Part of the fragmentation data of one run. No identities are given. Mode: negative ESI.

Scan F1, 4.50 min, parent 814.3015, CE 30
538.274	24
770.317	16
814.290	100

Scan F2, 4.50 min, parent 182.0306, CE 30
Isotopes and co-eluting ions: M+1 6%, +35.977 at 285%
42.001	100
68.029	8
69.011	66
96.023	30
139.031	12

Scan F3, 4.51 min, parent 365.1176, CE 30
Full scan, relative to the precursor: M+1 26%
59.015	95
149.108	43
189.100	73
201.019	100
275.071	73

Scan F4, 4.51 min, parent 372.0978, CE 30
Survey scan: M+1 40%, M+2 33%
42.000	27
59.016	85
61.989	11
130.085	63
210.058	100
212.072	50
241.002	21
268.998	23

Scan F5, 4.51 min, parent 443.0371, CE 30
59.014	17
159.017	29
201.021	27
203.031	29
217.005	51
217.019	8
218.999	4
301.025	100
356.976	16

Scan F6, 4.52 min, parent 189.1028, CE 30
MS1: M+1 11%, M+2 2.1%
40.991	17
59.014	100
66.001	22

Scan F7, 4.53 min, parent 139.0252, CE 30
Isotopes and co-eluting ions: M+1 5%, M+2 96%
42.000	43
43.001	100
59.015	56
65.996	30
67.030	40
76.973	96

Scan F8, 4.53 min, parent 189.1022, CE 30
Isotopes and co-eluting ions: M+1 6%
59.012	100
59.019	44
126.907	65

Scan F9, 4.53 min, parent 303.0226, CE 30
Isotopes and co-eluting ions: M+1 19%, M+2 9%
59.016	56
61.986	7
61.993	4
115.028	27
159.014	84
160.018	21
161.014	100
165.071	7
200.992	12
201.024	45
202.026	12
203.018	8
203.030	8
220.994	16

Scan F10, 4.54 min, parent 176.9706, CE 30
59.016	100
60.019	22
61.021	8
75.011	17
76.968	16
88.992	9
94.978	7
99.947	13
114.971	50
116.950	18
158.958	4

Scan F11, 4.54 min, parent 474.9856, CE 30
59.014	6
174.986	6
216.998	16
217.012	29
272.956	8
298.993	11
314.968	71
317.007	100
332.985	53
388.926	29
412.939	15
415.074	15
438.920	36
438.981	31
445.244	62

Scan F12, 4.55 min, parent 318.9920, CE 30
59.016	45
116.928	18
117.025	18
132.996	5
158.960	21
160.016	26
161.013	100
176.973	63
202.025	24
203.021	12
216.948	18
217.007	34
217.021	12
236.995	6
258.968	53
282.986	49
300.994	14

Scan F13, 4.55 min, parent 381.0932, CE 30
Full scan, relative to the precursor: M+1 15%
43.004	13
59.015	58
158.959	25
201.026	7
217.000	100
259.967	16
260.955	37
302.976	9
321.276	36

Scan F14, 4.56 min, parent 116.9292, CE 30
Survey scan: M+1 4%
59.013	6
99.927	100
116.930	7

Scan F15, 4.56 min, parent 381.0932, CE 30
59.016	18
183.064	21
198.954	36
254.914	16
260.959	100
320.971	37

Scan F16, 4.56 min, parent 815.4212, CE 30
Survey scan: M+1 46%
397.134	5
415.141	4
559.162	3
559.190	22
559.218	3
577.203	10
653.381	6
815.433	100

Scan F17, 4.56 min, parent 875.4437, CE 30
559.193	15
577.188	4
815.432	100
815.485	3

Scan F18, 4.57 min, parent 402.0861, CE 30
61.989	100
342.001	17

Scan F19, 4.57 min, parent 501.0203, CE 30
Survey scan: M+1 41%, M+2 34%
201.017	20
201.030	30
216.999	100
359.010	83
400.964	24
412.938	12
471.240	17

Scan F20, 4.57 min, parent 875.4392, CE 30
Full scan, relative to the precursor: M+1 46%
559.177	14
577.191	9
815.428	100

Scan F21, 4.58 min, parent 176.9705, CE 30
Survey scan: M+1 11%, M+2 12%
59.016	79
60.018	100
88.992	49
114.969	83

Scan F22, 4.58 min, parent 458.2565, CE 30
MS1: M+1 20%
130.061	4
130.087	17
217.006	20
414.236	100
458.262	11

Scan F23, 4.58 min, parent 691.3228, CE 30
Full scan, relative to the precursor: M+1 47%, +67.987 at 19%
130.091	4
256.075	8
647.311	100
691.332	61

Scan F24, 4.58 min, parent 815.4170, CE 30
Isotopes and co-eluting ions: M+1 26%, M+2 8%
59.016	4
559.186	18
815.423	100

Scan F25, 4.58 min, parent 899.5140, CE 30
720.800	10
899.512	100

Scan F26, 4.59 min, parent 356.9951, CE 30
59.014	17
61.987	6
156.983	20
214.915	5
214.978	14
230.899	29
230.952	19
238.972	14
256.985	100
274.939	5
274.994	37
296.965	6
312.902	34

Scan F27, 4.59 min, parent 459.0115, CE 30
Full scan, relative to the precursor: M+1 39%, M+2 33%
59.015	7
159.015	28
217.005	43
219.009	7
256.983	15
275.005	5
298.988	21
299.004	6
300.072	14
301.025	100
317.003	73
328.981	12
332.976	14
372.954	16
372.975	18
396.853	10
396.887	10
396.896	16
414.977	33
415.238	64
422.936	20

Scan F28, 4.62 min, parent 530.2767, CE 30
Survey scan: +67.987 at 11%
215.115	7
217.006	4
398.193	35
398.209	45
442.230	87
468.231	10
486.251	100
486.294	4
530.282	23

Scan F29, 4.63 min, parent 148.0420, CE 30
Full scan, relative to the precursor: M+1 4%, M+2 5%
46.998	100

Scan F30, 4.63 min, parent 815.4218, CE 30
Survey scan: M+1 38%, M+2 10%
59.016	1
397.112	2
559.180	24
559.193	12
577.202	19
653.355	7
815.431	100

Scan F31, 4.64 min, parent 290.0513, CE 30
46.997	74
59.016	55
61.988	24
61.994	6
72.994	6
98.973	7
130.086	9
148.042	100
154.001	74
226.042	11

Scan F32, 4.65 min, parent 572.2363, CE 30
59.016	11
141.018	17
148.047	13
436.908	22
445.242	22
487.772	15
495.187	8
528.210	100
528.235	12
528.266	24
528.352	32
528.732	40
538.216	16
572.242	100

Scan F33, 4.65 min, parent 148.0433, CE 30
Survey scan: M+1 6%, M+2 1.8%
46.997	100

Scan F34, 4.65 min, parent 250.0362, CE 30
42.001	10
79.958	100
112.038	38
120.997	35
179.061	32
235.120	12

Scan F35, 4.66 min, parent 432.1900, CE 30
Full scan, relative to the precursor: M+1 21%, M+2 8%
148.045	17
247.110	7
415.166	18
432.194	100

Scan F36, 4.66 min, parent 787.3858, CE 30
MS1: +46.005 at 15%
559.194	67
787.395	100

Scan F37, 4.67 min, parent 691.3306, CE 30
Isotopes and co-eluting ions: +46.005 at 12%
628.382	23
647.293	100
691.339	67

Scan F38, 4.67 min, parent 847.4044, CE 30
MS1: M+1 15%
559.163	10
559.187	12
559.212	4
787.400	100

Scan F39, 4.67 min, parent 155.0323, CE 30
59.015	100
76.971	4
79.958	20
80.959	3

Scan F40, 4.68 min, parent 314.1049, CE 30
61.992	30
172.096	100
240.085	59
295.979	33

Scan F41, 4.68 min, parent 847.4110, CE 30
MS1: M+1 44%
559.193	11
787.348	5
787.391	100

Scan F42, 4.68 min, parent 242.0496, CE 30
61.989	100

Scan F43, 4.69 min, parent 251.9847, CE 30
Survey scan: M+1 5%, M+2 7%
134.944	69
159.941	100

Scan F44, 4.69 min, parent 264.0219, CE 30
138.059	100

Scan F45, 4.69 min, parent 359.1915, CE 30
59.016	85
156.982	11
157.036	12
173.011	43
201.026	35
217.003	100
232.938	4

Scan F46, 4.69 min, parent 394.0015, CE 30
59.015	18
61.992	9
127.044	7
154.011	22
154.021	22
234.960	45
236.009	100
251.985	56

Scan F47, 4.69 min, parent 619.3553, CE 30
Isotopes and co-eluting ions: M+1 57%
601.297	3
619.351	100

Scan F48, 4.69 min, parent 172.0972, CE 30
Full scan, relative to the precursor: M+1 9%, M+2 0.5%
73.030	100

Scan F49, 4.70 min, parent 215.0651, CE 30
59.014	100

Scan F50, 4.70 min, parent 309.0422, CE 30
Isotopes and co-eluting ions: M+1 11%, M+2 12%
61.988	5
154.018	100

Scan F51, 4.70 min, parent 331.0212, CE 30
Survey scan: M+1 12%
118.049	16
154.019	100
248.981	12

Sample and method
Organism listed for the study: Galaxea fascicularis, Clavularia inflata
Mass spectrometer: ABI Sciex 6600 TripleTOF
Preparation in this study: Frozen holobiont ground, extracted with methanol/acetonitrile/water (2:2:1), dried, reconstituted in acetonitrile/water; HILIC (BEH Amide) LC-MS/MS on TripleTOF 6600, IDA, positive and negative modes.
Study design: Two symbiotic corals, the stony coral Galaxea fascicularis and the soft coral Clavularia inflata, were exposed to acute heat stress (33 °C for 72 h) or kept at 27 °C. Whole holobiont metabolomes were compared to identify lineage-specific thermal responses.
Material: whole coral holobiont
Time: 72 h
Treatment: heat stress (33 °C)
Method: HILIC, negative mode
Data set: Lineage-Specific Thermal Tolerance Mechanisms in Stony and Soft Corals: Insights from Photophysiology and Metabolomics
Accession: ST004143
